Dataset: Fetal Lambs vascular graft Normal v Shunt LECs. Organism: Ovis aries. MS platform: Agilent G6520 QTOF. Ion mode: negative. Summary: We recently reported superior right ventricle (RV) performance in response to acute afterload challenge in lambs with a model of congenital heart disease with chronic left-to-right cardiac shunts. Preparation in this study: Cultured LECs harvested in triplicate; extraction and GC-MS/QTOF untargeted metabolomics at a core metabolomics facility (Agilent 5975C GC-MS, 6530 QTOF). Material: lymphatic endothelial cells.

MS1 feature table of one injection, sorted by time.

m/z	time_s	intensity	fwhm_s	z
252.903	787	1.3e3	95	-
780.028	788	1.1e3	79	-
134.973	788	9.0e2	8	-
420.844	788	8.5e2	7	-
235.182	788	8.4e2	6	-
400.799	790	1.4e3	16	-
867.011	790	9.9e2	6	-
177.042	790	9.1e2	9	-
199.170	791	1.2e3	93	-
159.012	792	1.0e3	49	-
780.022	793	1.0e3	6	-
254.900	795	1.7e3	53	-
136.936	796	1.7e3	68	-
176.988	796	1.5e3	6	-
580.256	796	8.3e2	20	-
178.864	797	1.1e3	54	-
116.958	798	1.6e3	30	-
807.989	798	1.3e3	113	-
414.815	798	1.1e3	82	-
204.912	800	1.1e3	27	-
156.947	801	8.6e2	13	-
262.930	802	1.1e3	34	-
173.957	802	9.9e2	21	-
408.840	802	8.9e2	10	-
280.235	803	1.0e3	38	-
400.792	804	1.3e3	7	-
398.814	804	8.7e2	7	-
256.899	806	1.3e3	35	-
233.044	806	1.2e3	62	-
194.988	806	9.3e2	19	-
173.025	806	8.8e2	14	-
176.990	807	1.1e3	30	-
402.789	807	1.1e3	28	-
969.002	807	8.1e2	17	-
408.834	808	9.4e2	7	-
400.801	809	1.3e3	23	-
121.030	810	1.7e3	29	-
256.236	810	1.3e3	39	-
168.836	810	1.1e3	49	-
766.009	810	1.0e3	42	-
